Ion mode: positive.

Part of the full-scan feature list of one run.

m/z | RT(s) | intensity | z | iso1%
712.671 | 1052 | 3.8e1 | - | -
758.713 | 1052 | 3.3e1 | - | -
559.496 | 1052 | 3.1e1 | - | -
537.518 | 1052 | 2.9e1 | - | -
743.678 | 1052 | 2.9e1 | - | -
776.723 | 1052 | 2.9e1 | - | -
507.463 | 1052 | 2.1e1 | - | -
719.543 | 1052 | 2.0e1 | - | -
637.642 | 1053 | 7.7e1 | - | -
658.621 | 1053 | 6.4e1 | - | -
671.617 | 1053 | 4.5e1 | - | -
584.609 | 1053 | 4.5e1 | - | -
567.558 | 1053 | 4.5e1 | - | -
586.522 | 1053 | 4.1e1 | - | -
689.657 | 1053 | 4.1e1 | - | -
1022.642 | 1053 | 3.7e1 | - | -
215.126 | 1053 | 3.3e1 | - | -
707.721 | 1053 | 2.6e1 | - | -
102.089 | 1053 | 2.1e1 | - | -
692.679 | 1053 | 8.3e1 | - | -
672.632 | 1053 | 5.7e1 | - | -
656.612 | 1053 | 5.3e1 | - | -
537.509 | 1053 | 3.5e1 | - | -
558.499 | 1053 | 3.1e1 | - | -
545.467 | 1053 | 2.4e1 | - | -
596.603 | 1054 | 9.2e1 | - | -
623.619 | 1054 | 7.6e1 | - | -
605.575 | 1054 | 7.2e1 | - | -
568.574 | 1054 | 7.2e1 | - | -
704.676 | 1054 | 6.8e1 | - | -
706.697 | 1054 | 6.7e1 | - | -
602.565 | 1054 | 6.4e1 | - | -
603.555 | 1054 | 6.0e1 | - | -
619.596 | 1054 | 5.6e1 | - | -
716.680 | 1054 | 5.6e1 | - | -
710.669 | 1054 | 5.5e1 | - | -
628.573 | 1054 | 5.2e1 | - | -
587.521 | 1054 | 4.4e1 | - | -
711.661 | 1054 | 4.3e1 | - | -
512.522 | 1054 | 3.7e1 | - | -
823.539 | 1054 | 3.5e1 | - | -
186.147 | 1054 | 3.4e1 | - | -
766.725 | 1054 | 3.3e1 | - | -
727.670 | 1054 | 3.1e1 | - | -
697.635 | 1054 | 2.7e1 | - | -
542.566 | 1054 | 2.7e1 | - | -
112.087 | 1054 | 2.2e1 | - | -
609.606 | 1054 | 7.4e1 | - | -
520.482 | 1054 | 4.8e1 | - | -
665.664 | 1054 | 4.5e1 | - | -
544.487 | 1054 | 2.4e1 | - | -
770.699 | 1055 | 2.8e1 | - | -
496.478 | 1055 | 2.0e1 | - | -
201.234 | 1055 | 8.1e1 | - | -
686.642 | 1055 | 5.7e1 | - | -
677.662 | 1055 | 4.9e1 | - | -
129.988 | 1055 | 4.7e1 | - | -
273.165 | 1055 | 4.5e1 | - | -
549.512 | 1055 | 3.9e1 | - | -
640.592 | 1055 | 3.8e1 | - | -
338.346 | 1055 | 3.0e1 | - | -
523.497 | 1055 | 2.8e1 | - | -
674.653 | 1056 | 7.1e1 | - | -
630.584 | 1056 | 6.1e1 | - | -
128.141 | 1056 | 5.8e1 | - | -
683.635 | 1056 | 4.1e1 | - | -
699.640 | 1056 | 3.1e1 | - | -
102.128 | 1056 | 5.9e1 | - | -
105.955 | 1056 | 5.6e1 | - | -
655.584 | 1056 | 4.4e1 | - | -
534.501 | 1056 | 3.8e1 | - | -
712.658 | 1056 | 3.8e1 | - | -
701.649 | 1056 | 3.4e1 | - | -
229.140 | 1056 | 2.7e1 | - | -
767.761 | 1056 | 2.6e1 | - | -
524.509 | 1057 | 4.6e1 | - | -
542.555 | 1057 | 3.5e1 | - | -
599.535 | 1057 | 3.4e1 | - | -
773.780 | 1057 | 3.1e1 | - | -
557.477 | 1057 | 2.1e1 | - | -
652.661 | 1057 | 7.0e1 | - | -
616.578 | 1057 | 6.4e1 | - | -
186.151 | 1057 | 3.7e1 | - | -
541.551 | 1057 | 2.7e1 | - | -
722.432 | 1057 | 2.3e1 | - | -
977.769 | 1057 | 2.1e1 | - | -
605.891 | 1058 | 5.0e1 | - | -
666.813 | 1058 | 5.0e1 | - | -
615.560 | 1058 | 4.4e1 | - | -
533.470 | 1058 | 2.8e1 | - | -
673.886 | 1058 | 5.6e1 | - | -
673.635 | 1058 | 4.8e1 | - | -
1006.754 | 1058 | 4.4e1 | - | -
573.511 | 1058 | 3.7e1 | - | -
1210.723 | 1058 | 3.7e1 | - | -
569.584 | 1058 | 2.8e1 | - | -
739.702 | 1058 | 2.1e1 | - | -
676.655 | 1059 | 8.1e1 | - | -
720.681 | 1059 | 6.8e1 | - | -
605.901 | 1059 | 5.6e1 | - | -
